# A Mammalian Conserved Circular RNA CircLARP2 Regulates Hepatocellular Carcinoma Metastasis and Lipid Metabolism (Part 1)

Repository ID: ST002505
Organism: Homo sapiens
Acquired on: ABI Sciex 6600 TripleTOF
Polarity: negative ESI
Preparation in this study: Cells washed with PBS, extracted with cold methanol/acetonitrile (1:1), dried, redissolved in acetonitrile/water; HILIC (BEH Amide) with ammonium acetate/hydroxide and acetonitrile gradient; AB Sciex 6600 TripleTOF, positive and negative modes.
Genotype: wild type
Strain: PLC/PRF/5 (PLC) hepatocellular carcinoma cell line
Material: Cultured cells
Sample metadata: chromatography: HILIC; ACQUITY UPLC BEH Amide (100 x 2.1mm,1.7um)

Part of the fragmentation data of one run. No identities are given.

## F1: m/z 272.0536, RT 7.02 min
(78.961 100)
(96.969 4)
(171.006 50)

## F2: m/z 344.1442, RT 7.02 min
(78.961 100)
(96.968 17)
(113.063 17)
(128.030 34)
(146.052 50)
(155.119 34)
(171.001 50)
(171.072 17)
(185.048 17)
(198.961 17)
(199.110 17)
(215.102 17)
(215.110 17)
(225.084 17)
(225.095 17)
(243.097 17)
(254.089 17)
(263.988 17)

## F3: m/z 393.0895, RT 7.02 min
(115.005 25)
(139.081 50)
(139.100 25)
(143.047 50)
(143.052 25)
(146.040 25)
(177.032 25)
(217.064 100)
(217.075 25)

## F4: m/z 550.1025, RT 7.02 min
(128.032 9)
(139.085 9)
(139.093 9)
(171.004 73)
(210.081 9)
(217.066 18)
(258.040 100)
(506.050 9)

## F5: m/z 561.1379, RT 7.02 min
(171.010 11)
(207.033 11)
(225.049 31)
(258.033 14)
(269.013 6)
(269.069 100)
(455.074 8)
(473.081 8)
(517.113 18)
(518.120 6)
(561.143 38)

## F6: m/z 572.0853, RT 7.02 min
(119.027 16)
(207.039 32)
(225.040 32)
(236.102 48)
(258.029 16)
(258.047 16)
(269.076 100)
(280.015 64)
(308.093 48)
(333.132 16)
(333.971 16)
(351.161 16)
(352.138 32)
(401.028 16)
(408.142 32)
(441.012 48)
(485.038 48)
(528.044 48)
(528.177 32)
(528.193 32)
(528.202 48)
(561.139 32)

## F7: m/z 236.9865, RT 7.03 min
(43.000 100)
(61.984 6)
(71.014 6)
(115.005 12)
(120.980 30)
(138.990 30)
(158.952 6)
(174.969 6)

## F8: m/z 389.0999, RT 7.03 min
(59.011 5)
(86.023 5)
(89.019 5)
(115.000 5)
(115.008 10)
(120.982 10)
(133.013 15)
(138.992 10)
(146.043 5)
(154.031 5)
(154.057 5)
(159.007 15)
(172.041 10)
(181.056 5)
(207.039 10)
(211.059 10)
(225.049 10)
(237.073 10)
(255.080 100)
(260.060 10)
(269.057 10)
(371.100 10)

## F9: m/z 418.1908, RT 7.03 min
(72.989 16)
(73.025 32)
(73.033 16)
(78.956 16)
(89.020 16)
(100.039 16)
(101.029 32)
(113.022 81)
(115.058 16)
(131.033 65)
(145.099 32)
(157.011 32)
(175.024 32)
(202.071 32)
(202.125 32)
(215.147 32)
(215.156 32)
(314.178 32)
(328.168 32)
(358.179 100)
(370.159 49)
(388.186 49)

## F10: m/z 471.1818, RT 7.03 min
(96.006 4)
(113.036 4)
(145.064 8)
(154.060 100)
(190.059 6)
(234.049 4)
(251.077 52)
(334.118 6)
(342.135 4)
(351.142 32)
(471.179 23)

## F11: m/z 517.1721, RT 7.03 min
(154.062 97)
(170.997 7)
(189.074 7)
(190.061 15)
(207.037 29)
(225.049 73)
(225.106 15)
(226.043 7)
(234.041 7)
(247.085 7)
(251.079 36)
(269.016 15)
(269.078 100)
(280.011 7)
(330.169 7)
(334.121 7)
(348.008 7)
(351.142 29)
(352.141 7)
(375.047 7)
(388.172 7)
(471.170 15)

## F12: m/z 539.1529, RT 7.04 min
(78.958 19)
(118.049 28)
(128.033 37)
(146.047 19)
(171.006 37)
(171.016 9)
(183.039 9)
(185.048 9)
(185.080 9)
(203.051 9)
(203.059 9)
(211.072 9)
(225.049 28)
(229.080 19)
(247.090 100)
(258.027 9)
(258.051 9)
(269.073 37)
(280.008 9)
(328.033 9)
(351.145 9)
(433.011 9)

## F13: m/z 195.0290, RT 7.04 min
(42.000 8)
(75.010 14)
(87.011 6)
(88.044 100)
(115.011 6)
(159.896 6)
(176.888 6)

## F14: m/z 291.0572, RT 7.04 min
(88.039 33)
(93.044 33)
(110.070 33)
(123.061 33)
(128.032 33)
(141.065 33)
(145.069 33)
(150.016 100)
(153.075 33)
(167.044 67)
(207.035 33)

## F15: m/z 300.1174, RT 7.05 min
(73.035 25)
(78.958 100)
(87.059 25)
(96.971 25)
(130.048 50)
(144.077 25)
(172.070 25)
(182.093 25)
(200.100 25)
(244.084 25)

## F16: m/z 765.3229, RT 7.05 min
(473.078 20)
(517.059 10)
(517.091 20)
(519.218 10)
(611.233 20)
(717.287 10)
(717.321 20)
(735.262 10)
(735.323 10)
(765.328 100)

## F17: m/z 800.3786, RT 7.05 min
(247.094 14)
(255.076 5)
(517.120 5)
(552.162 5)
(583.282 5)
(611.254 5)
(671.345 10)
(756.336 10)
(756.363 10)
(765.293 10)
(765.336 10)
(782.347 5)
(782.402 5)
(800.383 100)

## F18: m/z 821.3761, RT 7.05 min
(247.098 10)
(426.027 5)
(485.221 5)
(529.058 5)
(573.082 5)
(600.263 10)
(706.299 5)
(706.333 5)
(800.340 5)
(800.363 10)
(801.354 5)
(821.378 100)

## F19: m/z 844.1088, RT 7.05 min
(821.337 11)
(822.123 22)
(822.151 33)
(822.328 11)
(822.372 22)
(844.100 100)

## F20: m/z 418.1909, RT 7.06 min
(99.056 33)
(104.033 33)
(112.933 33)
(143.048 67)
(145.096 33)
(153.062 67)
(179.040 100)
(185.059 33)
(196.064 33)
(202.115 33)
(202.127 33)
(214.044 33)
(225.055 67)
(254.090 67)
(255.074 33)
(271.143 33)
(272.173 33)
(289.148 33)
(306.064 33)
(331.092 33)
(358.163 100)
(388.186 67)

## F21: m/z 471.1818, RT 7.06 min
(154.062 100)
(190.067 15)
(234.062 5)
(251.077 51)
(334.123 5)
(351.140 28)
(427.232 6)
(471.176 12)

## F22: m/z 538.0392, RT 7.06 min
(113.034 13)
(128.036 13)
(154.065 100)
(167.082 13)
(174.980 13)
(181.063 27)
(190.063 27)
(192.987 13)
(196.076 13)
(234.058 13)
(247.099 13)
(251.084 81)
(268.106 13)
(334.105 13)
(344.035 13)
(351.135 54)
(352.146 13)
(362.045 40)
(424.011 13)
(471.173 40)
(471.197 27)

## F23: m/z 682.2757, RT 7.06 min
(114.019 20)
(151.054 20)
(240.096 40)
(305.015 20)
(375.025 20)
(461.185 100)
(462.185 20)
(555.992 20)
(588.104 20)
(605.276 20)
(640.279 20)
(650.083 60)
(650.094 20)
(672.041 60)
(672.289 20)
(672.329 40)
(673.043 20)
(682.268 100)

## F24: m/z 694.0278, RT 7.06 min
(133.013 11)
(247.079 11)
(366.010 11)
(403.085 11)
(424.069 11)
(446.212 11)
(517.130 11)
(650.979 11)
(651.004 11)
(682.308 23)
(694.019 100)
(694.037 23)

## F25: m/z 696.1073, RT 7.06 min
(254.099 7)
(475.186 13)
(475.204 20)
(560.055 7)
(678.068 7)
(678.109 7)
(682.275 7)
(696.101 100)

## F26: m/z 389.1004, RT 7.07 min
(88.043 6)
(115.004 16)
(128.033 9)
(133.016 20)
(144.048 6)
(145.060 6)
(158.998 6)
(159.009 9)
(166.061 6)
(207.049 6)
(211.051 13)
(211.086 9)
(212.073 9)
(255.083 100)
(260.062 13)
(269.083 6)
(309.085 6)
(359.134 6)
(371.084 9)
(389.106 6)

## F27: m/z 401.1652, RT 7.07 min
(78.961 50)
(99.017 50)
(114.997 100)
(115.007 50)
(128.032 50)
(132.024 100)
(132.039 100)
(144.050 50)
(145.059 50)
(145.069 100)
(154.052 50)
(159.007 50)
(167.084 50)
(211.047 50)
(211.084 50)
(225.045 50)
(237.066 50)
(241.125 100)
(242.119 100)
(255.076 100)
(313.150 50)
(357.134 100)

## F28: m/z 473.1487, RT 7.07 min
(154.064 5)
(181.060 12)
(207.043 9)
(225.049 100)
(269.076 16)

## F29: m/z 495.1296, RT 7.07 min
(96.006 9)
(128.035 67)
(129.034 9)
(141.065 9)
(146.049 28)
(169.059 9)
(181.061 19)
(183.039 9)
(185.056 100)
(185.090 9)
(195.029 9)
(203.047 9)
(203.061 19)
(207.035 19)
(212.137 9)
(225.045 78)
(226.041 9)
(229.084 19)
(247.043 28)
(247.090 47)
(269.071 47)
(336.240 19)

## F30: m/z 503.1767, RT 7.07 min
(128.036 19)
(146.045 9)
(185.050 9)
(207.029 9)
(207.039 9)
(225.049 9)
(229.082 9)
(247.035 9)
(247.090 19)
(255.081 100)
(269.062 9)
(429.247 9)
(441.057 9)
(459.208 9)
(495.304 9)

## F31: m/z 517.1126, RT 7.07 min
(128.035 9)
(181.046 4)
(207.037 38)
(225.053 99)
(225.950 4)
(255.072 9)
(258.036 4)
(269.014 9)
(269.030 4)
(269.076 100)
(270.084 4)
(388.183 4)
(429.247 4)
(455.044 4)
(455.095 9)
(473.090 17)
(473.182 4)
(473.255 4)
(499.080 4)
(517.117 21)

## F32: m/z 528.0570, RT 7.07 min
(128.032 10)
(152.988 10)
(154.062 10)
(167.040 10)
(171.005 20)
(207.035 20)
(225.051 77)
(225.104 10)
(255.074 10)
(258.036 20)
(269.078 51)
(280.018 100)
(300.100 10)
(408.171 10)
(423.014 10)
(441.021 31)
(457.082 10)
(484.234 10)
(510.079 10)
(510.276 10)
(528.061 71)

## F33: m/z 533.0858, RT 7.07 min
(128.038 7)
(179.042 7)
(181.060 7)
(207.031 7)
(225.021 7)
(225.045 100)
(241.020 7)
(269.016 7)
(269.085 50)
(280.023 7)
(285.039 7)
(352.996 7)
(451.087 7)
(489.054 7)
(515.080 7)
(533.094 21)

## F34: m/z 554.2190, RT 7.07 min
(128.036 33)
(142.047 33)
(145.057 33)
(171.082 100)
(225.049 67)
(225.085 33)
(256.071 33)
(269.078 67)
(280.009 33)
(473.081 33)
(552.473 33)

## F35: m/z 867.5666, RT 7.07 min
(554.172 33)
(554.225 100)
(555.214 33)
(823.534 33)

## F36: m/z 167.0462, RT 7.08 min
(59.011 67)
(76.971 67)
(78.961 67)
(120.943 100)
(148.977 33)

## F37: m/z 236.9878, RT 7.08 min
(42.003 10)
(42.998 100)
(71.012 5)
(102.968 7)
(120.975 32)
(138.990 16)

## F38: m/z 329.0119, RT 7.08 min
(74.009 100)
(74.022 25)
(80.963 25)
(85.031 25)
(86.020 25)
(112.935 25)
(120.011 50)
(124.028 25)
(127.081 25)
(128.038 100)
(131.041 50)
(131.049 25)
(141.047 25)
(141.064 100)
(145.053 25)
(167.033 25)
(167.055 50)
(171.071 50)
(180.076 25)
(185.054 50)
(198.090 100)
(247.028 75)

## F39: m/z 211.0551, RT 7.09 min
(78.957 33)
(84.049 33)
(98.040 33)
(125.055 100)
(211.055 100)

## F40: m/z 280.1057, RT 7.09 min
(59.014 60)
(71.019 60)
(78.959 100)
(89.026 20)
(101.026 20)
(118.049 20)
(119.033 20)
(152.991 20)
(205.981 20)

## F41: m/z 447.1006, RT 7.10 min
(78.959 17)
(225.040 10)
(241.131 10)
(243.025 100)

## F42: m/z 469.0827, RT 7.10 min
(41.994 5)
(78.964 15)
(128.033 5)
(181.059 15)
(185.054 10)
(203.061 5)
(207.041 10)
(225.053 100)
(227.117 15)
(243.025 78)
(243.093 5)
(249.090 5)
(257.120 10)
(305.005 5)
(324.120 5)
(340.077 10)
(340.095 10)
(354.142 10)
(451.096 5)
(453.068 5)

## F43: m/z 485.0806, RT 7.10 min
(78.961 16)
(98.021 4)
(111.021 4)
(128.035 8)
(145.060 4)
(185.055 8)
(225.046 12)
(241.005 4)
(241.125 4)
(243.025 12)
(259.014 4)
(259.027 4)
(280.020 4)
(281.025 4)
(294.082 4)
(296.170 4)
(320.971 4)
(323.031 12)
(324.123 4)
(425.137 4)
(442.081 8)
(485.081 100)

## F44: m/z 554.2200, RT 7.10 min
(142.050 50)
(243.018 50)
(243.033 50)
(259.066 50)
(323.038 50)
(376.160 100)
(473.074 50)
(485.053 50)
(485.245 50)

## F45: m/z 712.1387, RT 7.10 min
(78.957 100)
(243.025 100)
(408.000 100)
(445.031 100)
(473.081 100)
(540.029 100)
(680.115 100)
(710.128 100)

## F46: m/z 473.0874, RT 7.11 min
(181.052 11)
(181.061 6)
(207.043 11)
(225.053 100)
(226.059 6)
(269.022 6)
(269.075 11)
(284.133 6)

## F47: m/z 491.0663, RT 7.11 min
(78.961 64)
(207.030 5)
(225.050 44)
(225.076 5)
(243.031 100)
(243.086 5)
(243.103 10)
(247.087 5)
(269.018 5)
(269.073 10)
(308.986 10)
(326.990 10)
(473.083 15)
(473.095 5)

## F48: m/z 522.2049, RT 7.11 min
(104.033 6)
(131.043 7)
(161.055 7)
(196.072 7)
(211.035 20)
(228.060 22)
(241.050 9)
(243.022 7)
(258.074 18)
(275.102 9)
(285.074 9)
(302.104 9)
(328.124 37)
(358.136 73)
(372.137 7)
(388.152 7)
(402.168 47)
(421.160 10)
(448.155 7)
(478.176 51)
(492.197 24)
(522.206 100)

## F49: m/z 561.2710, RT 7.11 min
(116.068 10)
(202.077 21)
(205.084 21)
(211.028 21)
(228.073 21)
(243.024 21)
(258.065 21)
(258.096 21)
(328.127 21)
(328.142 21)
(358.136 81)
(388.141 31)
(402.151 31)
(402.168 42)
(448.170 21)
(478.170 42)
(499.267 21)
(522.199 52)
(522.228 21)
(543.224 21)
(543.250 42)
(561.272 100)

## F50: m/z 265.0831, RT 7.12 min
(71.016 67)
(78.959 100)
(96.961 33)
(115.005 100)
(223.914 33)
(224.172 33)
(224.210 33)
(225.816 33)
(226.055 67)
(226.850 67)
(227.178 33)
(228.096 33)

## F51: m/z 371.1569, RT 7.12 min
(59.012 33)
(78.962 33)
(88.039 67)
(89.028 33)
(110.024 33)
(128.036 100)
(146.042 67)
(180.106 67)
(199.060 33)
(242.110 67)

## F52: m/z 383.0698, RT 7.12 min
(59.013 100)
(71.011 100)
(89.028 100)
(99.050 100)
(101.019 100)
(101.026 100)
(129.065 100)
(134.035 100)
(170.096 100)
(207.039 100)
(283.035 100)

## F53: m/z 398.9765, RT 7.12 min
(129.016 50)
(133.016 100)
(134.039 50)
(243.018 50)
(302.984 50)
(344.929 50)
(362.957 50)

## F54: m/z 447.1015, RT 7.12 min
(78.957 16)
(243.022 100)

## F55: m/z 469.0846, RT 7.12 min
(78.958 16)
(128.038 16)
(167.042 4)
(181.059 8)
(185.061 12)
(203.067 8)
(203.075 8)
(207.034 8)
(209.108 4)
(225.046 100)
(226.049 4)
(227.106 4)
(239.124 4)
(242.269 4)
(243.027 51)
(244.031 4)
(286.985 4)
(304.993 4)
(340.074 4)
(340.095 12)
(354.147 4)
(356.080 4)

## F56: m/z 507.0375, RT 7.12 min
(78.959 75)
(128.035 25)
(198.995 25)
(225.048 100)
(227.110 25)
(243.007 25)
(243.024 100)
(243.088 25)
(257.120 25)
(340.072 25)
(469.283 25)

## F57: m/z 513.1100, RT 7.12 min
(78.959 67)
(169.064 33)
(179.047 33)
(207.034 33)
(225.017 100)
(225.048 67)
(242.265 33)
(243.013 67)
(243.029 100)
(259.047 33)
(265.011 33)
(265.075 33)
(269.011 33)
(269.034 33)
(269.073 100)
(348.970 33)
(352.995 33)
(469.134 33)

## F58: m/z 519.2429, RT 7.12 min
(170.092 50)
(211.049 50)
(225.042 100)
(269.082 50)
(315.055 100)
(419.011 50)
(475.207 50)
(489.268 50)
(519.249 100)

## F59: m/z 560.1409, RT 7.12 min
(175.019 100)
(269.066 50)
(318.017 50)
(395.976 50)
(445.096 50)
(462.157 50)
(480.182 100)
(516.254 50)
(542.284 50)
(543.256 50)
(560.134 100)

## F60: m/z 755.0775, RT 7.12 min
(225.044 33)
(243.020 67)
(243.033 33)
(473.062 67)
(473.080 100)
(473.102 100)
(491.056 67)
(590.990 67)
(591.010 67)
(591.034 33)
(637.231 33)
(717.331 33)
(717.373 33)

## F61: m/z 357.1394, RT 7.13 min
(59.013 33)
(59.018 33)
(74.028 33)
(75.007 33)
(83.018 33)
(88.041 33)
(99.017 33)
(113.068 33)
(114.050 33)
(115.008 33)
(127.046 33)
(128.033 100)
(129.066 33)
(130.048 33)
(145.070 33)
(152.984 33)
(153.071 67)
(154.058 67)
(171.083 67)
(180.108 33)
(187.064 33)
(242.112 100)

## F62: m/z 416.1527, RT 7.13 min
(112.041 33)
(128.032 100)
(130.060 33)
(154.057 33)
(168.031 33)
(188.059 33)
(207.039 33)
(225.046 67)
(241.109 33)
(244.097 33)
(245.090 33)
(259.133 33)
(282.072 67)
(302.102 33)
(318.012 33)
(357.099 33)

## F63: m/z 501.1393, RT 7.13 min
(96.013 50)
(119.022 25)
(179.044 100)
(185.053 25)
(197.057 50)
(202.081 25)
(219.037 25)
(226.042 25)
(243.025 50)
(283.099 25)
(299.088 75)
(301.099 25)
(316.106 25)
(338.160 25)
(386.165 25)
(409.218 25)
(421.143 25)
(467.158 50)
(501.144 100)
